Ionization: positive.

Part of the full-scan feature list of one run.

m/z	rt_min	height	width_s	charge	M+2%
158.962	0.11	9.2e1	37	-	-
113.965	0.19	5.1e1	28	-	-
128.951	0.40	4.8e1	14	-	-
130.970	0.58	4.4e1	10	-	-
146.166	0.69	7.0e1	5	-	-
111.009	0.70	3.3e2	5	-	-
255.942	0.70	1.2e2	4	-	-
100.026	0.70	4.9e1	4	-	-
110.000	0.71	7.9e2	3	-	-
223.988	0.71	4.6e2	4	-	-
112.006	0.71	3.3e2	4	1	-
182.962	0.71	3.1e2	4	-	-
640.883	0.71	2.3e2	3	-	-
413.885	0.71	2.0e2	4	-	-
669.834	0.71	2.0e2	4	-	-
225.989	0.71	1.8e2	3	-	-
641.879	0.71	1.7e2	3	-	-
382.929	0.71	1.6e2	3	-	-
128.021	0.71	1.5e2	5	-	-
672.828	0.71	1.5e2	3	-	-
670.836	0.71	1.5e2	4	-	-
642.872	0.71	1.4e2	3	-	-
268.949	0.71	1.4e2	4	-	-
384.931	0.71	1.3e2	4	-	-
444.834	0.71	1.2e2	4	-	-
415.880	0.71	1.0e2	4	-	-
414.886	0.71	1.0e2	4	-	-
214.916	0.71	8.5e1	4	-	-
524.901	0.71	6.3e1	3	-	-
270.949	0.71	6.2e1	4	-	-
269.950	0.71	6.2e1	4	-	-
441.876	0.71	6.1e1	4	-	-
411.924	0.71	4.6e1	3	-	-
254.942	0.72	3.1e2	3	-	-
213.916	0.72	2.6e2	4	-	-
200.973	0.72	2.5e2	4	-	-
671.833	0.72	2.1e2	3	-	-
224.993	0.72	1.7e2	3	-	-
638.879	0.72	1.7e2	4	-	-
639.887	0.72	1.7e2	3	-	-
114.989	0.72	1.4e2	4	-	-
299.900	0.72	1.2e2	4	-	-
184.962	0.72	9.6e1	4	-	-
383.929	0.72	9.2e1	4	-	-
643.860	0.72	8.3e1	3	-	-
410.927	0.72	8.3e1	4	-	-
700.789	0.72	8.3e1	4	-	-
701.786	0.72	6.8e1	3	-	-
527.882	0.72	6.2e1	3	-	-
526.900	0.72	5.1e1	3	-	-
443.878	0.72	4.7e1	4	-	-
140.961	0.73	3.6e2	4	-	-
112.970	0.73	1.2e2	2	-	-
231.926	0.73	1.1e2	3	-	-
202.970	0.73	9.3e1	4	-	-
256.942	0.73	8.4e1	2	-	-
141.963	0.73	8.0e1	3	-	-
244.868	0.73	5.7e1	4	-	-
445.829	0.73	5.2e1	4	-	-
151.037	0.74	1.4e2	5	-	-
320.865	0.76	7.3e2	2	-	-
322.865	0.76	3.1e2	2	-	-
488.787	0.76	2.4e2	2	-	-
528.751	0.78	1.4e2	2	-	-
1048.491	0.78	1.2e2	3	-	-
610.716	0.78	9.1e1	3	-	-
542.730	0.79	1.0e3	3	-	-
716.612	0.79	3.6e2	2	-	-
634.649	0.79	2.4e2	3	-	-
802.571	0.79	2.2e2	2	-	-
442.794	0.79	1.8e2	3	-	-
968.499	0.79	1.6e2	2	-	-
970.505	0.79	1.3e2	3	-	-
1136.422	0.79	1.2e2	2	-	-
1206.396	0.79	7.6e1	2	-	-
376.808	0.79	6.8e1	3	-	-
290.845	0.79	2.9e3	3	-	-
206.881	0.79	1.7e3	3	-	-
292.847	0.79	1.0e3	3	-	-
122.923	0.79	9.8e2	3	-	-
458.769	0.79	9.0e2	3	1	50
544.728	0.79	6.6e2	3	-	-
208.885	0.79	6.0e2	3	-	-
464.730	0.79	2.0e2	2	-	-
124.924	0.79	1.9e2	3	-	-
626.690	0.79	1.9e2	3	-	-
374.812	0.79	1.7e2	3	-	-
884.540	0.79	1.6e2	3	-	-
712.656	0.79	1.5e2	3	-	-
880.576	0.79	1.5e2	3	-	-
962.530	0.79	1.4e2	3	-	-
796.611	0.79	1.3e2	2	-	-
696.668	0.79	7.1e1	3	-	-
874.533	0.79	6.4e1	3	-	-
1378.314	0.79	5.1e1	2	-	-
1125.450	0.79	5.0e1	2	-	-
448.745	0.80	1.6e2	2	-	-
622.631	0.80	6.7e1	3	-	-
1089.466	0.80	5.9e1	3	-	-
1274.367	0.80	5.0e1	2	-	-
208.974	0.81	9.3e2	3	-	-
175.119	0.82	2.6e2	2	-	-
185.032	0.83	7.2e2	2	-	-
171.017	0.83	3.0e2	2	-	-
222.031	0.83	1.4e2	2	-	-
446.753	0.84	8.9e1	3	-	-
105.112	0.84	8.6e1	2	-	-
133.061	0.84	8.0e1	3	-	-
104.104	0.85	5.0e2	5	-	-
130.047	0.85	4.8e2	5	-	-
174.893	0.85	1.4e2	5	-	-
310.823	0.85	9.4e1	5	-	-
147.076	0.85	3.6e2	5	-	-
120.066	0.85	5.5e1	4	-	-
148.058	0.86	5.5e2	4	1	-
104.071	0.86	1.4e2	2	-	-
215.018	0.86	1.4e2	3	-	-
102.056	0.86	1.1e2	3	-	-
219.028	0.88	1.6e2	4	-	-
455.117	0.89	4.8e2	3	-	-
138.054	0.90	3.1e2	2	-	-
457.117	0.90	7.9e1	3	-	-
293.064	0.91	6.9e2	3	-	-
427.098	0.91	8.3e1	3	-	-
265.018	0.91	7.8e1	8	-	-
116.068	0.92	4.5e2	3	-	-
148.061	0.92	2.8e2	6	-	-
543.129	0.93	7.6e2	3	1	-
335.064	0.93	4.2e2	4	-	-
145.050	0.93	1.6e2	4	-	-
348.069	0.94	8.7e2	2	1	-
325.111	0.94	4.6e2	2	-	-
276.119	0.94	4.5e2	2	-	-
343.126	0.94	2.3e2	3	1	-
127.039	0.94	2.3e2	3	-	-
277.111	0.94	1.5e2	2	-	-
475.176	0.94	7.7e1	4	-	-
541.132	0.94	6.0e1	3	-	-
690.188	0.94	5.9e1	2	-	-
441.103	0.94	5.6e1	2	-	-
883.255	0.94	5.3e1	2	-	-
381.063	0.95	3.2e3	3	-	-
382.078	0.95	9.2e2	5	-	-
723.194	0.95	4.6e2	4	-	-
263.016	0.95	4.5e2	10	-	-
365.105	0.95	2.5e2	5	-	-
484.118	0.95	1.4e2	2	-	-
738.154	0.95	1.4e2	3	1	-
1066.315	0.95	8.7e1	4	-	-
576.095	0.95	7.9e1	3	-	-
396.036	0.95	5.5e1	11	1	-
673.170	0.95	5.2e1	4	-	-
448.166	0.95	4.6e1	3	-	-
503.209	0.96	1.2e2	3	-	-
161.093	0.96	9.7e1	4	-	-
643.166	0.96	8.9e1	3	-	-
322.088	0.96	5.1e1	4	-	-
460.201	0.96	2.7e2	3	-	-
797.124	0.96	6.7e1	2	-	-
118.085	0.97	2.4e2	4	-	-
859.117	0.97	1.0e2	3	-	-
277.030	1.00	1.3e2	9	-	-
169.014	1.12	5.4e1	2	-	-
277.972	1.13	8.0e1	5	-	-
242.990	1.14	1.6e2	8	-	-
118.086	1.29	1.9e2	4	-	-
118.087	1.31	1.6e2	5	-	-
484.120	1.31	1.5e2	2	-	-
115.045	1.31	4.9e1	3	-	-
130.085	1.31	4.8e1	2	-	-
348.068	1.32	8.2e2	3	-	-
146.093	1.32	6.3e1	2	-	-
161.092	1.33	7.2e1	4	-	-
185.008	1.35	6.6e1	5	-	-
133.032	1.41	8.9e1	6	-	-
150.059	1.42	1.6e2	6	1	12
242.991	1.49	1.6e2	8	-	-
169.013	1.49	1.6e2	7	-	-
222.065	1.49	5.0e1	3	-	-
143.032	1.49	4.6e1	5	-	-
449.974	1.50	8.2e1	6	-	-
405.984	1.50	5.4e1	6	-	-
143.036	1.50	5.4e1	8	-	-
450.983	1.51	5.3e1	6	-	-
125.025	1.51	5.0e1	7	-	-
141.018	1.51	4.9e1	7	-	-
227.015	1.51	4.4e1	7	-	-
157.015	1.52	6.5e1	3	-	-
438.981	1.54	2.0e2	7	1	37
129.018	1.54	2.0e2	9	-	-
111.009	1.54	7.1e1	7	-	-
230.993	1.54	5.3e1	4	-	-
437.975	1.55	2.7e2	7	-	-
393.984	1.55	2.6e2	7	1	-
139.004	1.55	1.9e2	8	-	-
337.089	1.68	7.2e1	5	2	-
166.060	1.78	5.7e1	5	-	-
165.053	1.78	3.9e2	5	-	-
123.043	1.78	3.8e2	6	1	-
166.062	1.78	5.7e1	4	-	-
141.961	1.78	5.5e1	20	-	-
643.170	1.79	2.5e2	3	1	12
322.084	1.80	3.4e2	3	2	-
330.064	1.80	1.6e2	4	1	-
514.127	1.80	6.6e1	4	-	-
130.051	1.80	6.5e1	6	-	-
332.135	1.82	1.9e2	4	-	-
332.137	1.83	1.6e2	5	-	-
113.034	1.83	8.7e1	3	-	-
113.037	1.84	7.0e1	6	-	-
229.158	1.85	4.5e1	5	-	-
165.053	1.87	4.8e2	4	-	-
136.076	1.87	2.4e2	4	-	-
183.086	1.87	1.4e2	4	-	-
666.071	1.87	5.7e1	4	-	-
182.077	1.88	6.9e2	4	-	-
307.080	1.88	3.7e2	4	2	-
613.160	1.88	3.4e2	3	1	-
346.055	1.88	1.5e2	5	-	-
147.046	1.88	1.0e2	4	-	-
308.084	1.88	8.0e1	5	-	-
290.982	1.88	4.4e1	4	-	-
346.062	1.89	1.4e2	4	-	-
407.998	1.89	1.3e2	3	-	-
289.974	1.89	1.0e2	4	-	-
119.050	1.89	4.6e1	4	-	-
101.023	1.89	1.7e2	4	-	-
348.071	1.95	2.6e2	3	-	-
132.099	1.96	4.5e2	4	-	-
133.106	1.96	6.6e1	3	-	-
269.109	1.98	3.6e2	3	-	-
136.061	1.98	2.4e2	3	-	-
152.057	2.04	1.7e2	3	-	-
284.100	2.05	1.2e2	4	-	-
133.107	2.05	8.3e1	3	-	-
346.109	2.11	1.2e2	4	1	-
334.162	2.12	5.5e1	2	-	-
229.152	2.15	6.8e1	6	-	-
229.158	2.16	9.1e1	5	-	-
261.146	2.18	9.1e1	3	-	-
141.960	2.19	4.7e1	27	-	-
189.124	2.33	5.1e1	3	-	-
217.158	2.39	4.8e1	2	-	-
113.964	2.41	4.7e1	11	-	-
130.967	2.45	5.0e1	31	-	-
247.131	2.46	8.7e1	3	-	-
167.089	2.55	2.1e2	3	-	-
121.084	2.55	1.4e2	2	-	-
149.060	2.55	5.4e1	4	-	-
141.958	2.57	4.6e1	8	-	-
137.061	2.58	5.9e1	3	-	-
368.105	2.60	6.1e1	3	-	-
384.116	2.64	1.3e2	3	-	-
370.000	2.65	4.8e1	2	-	-
217.104	2.66	6.8e1	3	-	-
203.139	2.66	5.5e1	3	-	-
281.153	2.67	7.6e1	3	-	-
220.118	2.71	3.0e2	3	-	-
308.094	2.71	7.1e1	3	-	-
219.136	2.73	1.6e2	3	-	-
141.960	2.77	4.4e1	16	-	-
404.147	2.77	7.6e1	4	-	-
128.952	2.83	5.0e1	18	-	-
233.149	2.85	7.4e1	3	-	-
231.171	2.89	4.5e1	3	-	-
474.176	2.92	3.8e2	3	-	-
239.150	3.02	1.1e2	3	-	-
158.964	3.02	9.8e1	4	-	-
261.130	3.03	7.8e1	2	-	-
501.129	3.05	9.8e1	4	-	-
235.145	3.10	1.7e2	3	-	-
229.157	3.10	5.5e1	9	-	-
448.194	3.14	4.1e2	3	1	-
188.066	3.19	7.3e2	3	-	-
205.096	3.20	4.0e2	3	1	-
146.061	3.20	5.3e1	4	-	-
406.134	3.22	5.2e1	3	-	-
307.169	3.23	7.1e1	4	-	-
128.955	3.28	4.4e1	7	-	-
265.154	3.34	5.1e1	3	-	-
231.173	3.35	1.7e2	3	-	-
130.968	3.42	5.2e1	35	-	-
128.953	3.47	4.5e1	19	-	-
611.162	3.50	1.1e2	3	1	-
702.204	3.54	6.3e1	2	-	-
347.133	3.54	5.7e1	2	-	-
1161.293	3.60	2.2e2	2	-	-
580.138	3.60	1.2e2	3	-	-
613.144	3.60	1.1e2	3	-	-
608.106	3.60	8.3e1	3	-	-
344.229	3.60	6.6e1	3	-	-
681.079	3.60	4.5e1	3	-	-
581.145	3.61	4.2e3	4	1	14
634.065	3.61	4.9e1	2	-	-
467.121	3.66	7.9e1	3	-	-
449.108	3.66	7.7e1	4	-	-
773.220	3.70	4.9e1	3	-	-
401.162	3.70	5.1e1	3	-	-
408.181	3.76	1.4e2	2	-	-
595.168	3.78	2.0e2	3	-	-
583.158	3.80	6.2e2	7	1	-
613.141	3.80	1.2e2	3	-	-
1215.208	3.80	8.1e1	6	-	-
680.072	3.80	7.0e1	3	-	-
580.142	3.81	1.2e2	7	-	-
579.137	3.81	9.8e1	6	-	-
406.168	3.81	6.0e1	12	-	-
388.259	3.83	8.2e1	2	-	-
408.183	3.85	1.9e2	3	-	-
608.108	3.85	8.3e1	6	2	-
581.141	3.86	5.3e3	5	-	-
582.154	3.86	2.1e3	3	-	-
1161.299	3.86	2.4e2	3	1	-
563.140	3.86	1.4e2	5	-	-
580.151	3.86	1.3e2	7	-	-
613.150	3.86	1.3e2	5	-	-
634.058	3.86	8.9e1	4	-	-
1214.197	3.86	7.4e1	3	-	-
635.070	3.86	6.1e1	5	-	-
603.133	3.86	4.8e1	8	-	-
245.187	3.86	1.3e2	3	-	-
1145.294	3.87	1.2e2	2	-	-
565.147	3.88	4.8e3	2	-	-
566.158	3.88	2.0e3	3	1	-
664.076	3.92	1.9e2	3	-	-
665.079	3.92	1.6e2	4	-	-
612.168	3.92	3.8e3	3	1	9
610.155	3.92	2.4e2	4	-	-
449.112	3.92	2.4e2	5	-	-
664.069	3.92	1.9e2	5	-	-
643.151	3.92	1.7e2	3	-	-
665.086	3.92	1.6e2	4	-	-
1274.225	3.92	1.3e2	3	-	-
1276.230	3.92	6.2e1	4	-	-
633.149	3.92	6.1e1	3	-	-
644.164	3.92	5.3e1	4	-	-
515.142	3.93	7.9e1	3	-	-
627.168	3.93	5.5e1	3	-	-
422.158	3.97	8.7e1	4	-	-
422.164	3.97	9.4e1	4	-	-
158.963	3.99	1.1e2	40	-	-
582.165	3.99	4.5e1	4	-	-
595.166	4.00	3.2e2	3	1	10
337.062	4.00	7.4e1	5	-	-
209.155	4.02	8.2e1	2	-	-
652.814	4.03	6.9e1	4	-	-
547.141	4.05	7.8e1	3	-	-
565.150	4.06	4.1e3	3	1	10
245.188	4.06	1.5e2	3	-	-
727.210	4.07	1.1e2	3	1	-
957.141	4.07	5.7e1	4	-	-
595.173	4.07	4.9e1	4	-	-
730.045	4.08	1.8e2	3	-	-
1069.124	4.08	8.0e1	3	1	-
340.074	4.08	7.2e2	3	1	-
731.057	4.08	1.2e2	3	-	-
434.018	4.08	9.5e1	3	-	-
787.228	4.08	7.8e1	2	-	-
612.164	4.08	6.2e1	5	1	-
677.140	4.08	5.9e1	4	-	-
293.066	4.08	4.6e1	3	-	-
612.174	4.09	6.3e1	5	1	-
450.112	4.11	7.1e2	3	-	-
448.105	4.11	1.2e2	3	-	-
431.099	4.12	5.9e1	3	-	-
773.191	4.14	1.2e2	3	-	-
566.159	4.15	2.4e3	4	1	-
547.148	4.15	2.0e2	3	-	-
1129.305	4.15	1.2e2	3	1	-
618.071	4.15	8.8e1	3	-	-
592.113	4.15	7.2e1	3	-	-
619.082	4.15	5.1e1	4	-	-
1184.222	4.15	4.7e1	3	-	-
1693.442	4.16	5.5e1	3	-	-
569.176	4.16	4.4e1	3	-	-
159.102	4.19	5.0e1	3	-	-
130.969	4.19	5.5e1	26	-	-
611.154	4.21	5.3e1	5	-	-
128.953	4.23	4.4e1	26	-	-
236.182	4.25	4.1e2	3	-	-
237.191	4.26	5.5e1	3	-	-
596.172	4.28	3.8e3	4	1	9
433.116	4.28	3.1e2	3	1	-
649.085	4.28	1.8e2	4	-	-
1243.251	4.28	1.5e2	4	1	36
617.145	4.28	7.7e1	4	1	-
650.078	4.28	6.1e1	3	-	-
648.080	4.29	2.3e2	3	-	-
651.093	4.29	5.7e1	3	-	-
611.170	4.33	5.2e1	3	-	-
480.224	4.34	3.1e2	3	1	-
179.074	4.37	6.1e1	3	-	-
565.154	4.38	2.2e2	3	1	-
755.180	4.38	6.4e1	4	-	-
756.186	4.39	6.2e1	4	-	-
757.197	4.40	4.7e3	4	1	18
647.162	4.41	6.5e1	4	-	-
787.210	4.41	3.9e3	3	1	13
626.183	4.41	3.8e3	4	1	8
678.083	4.41	1.7e2	4	-	-
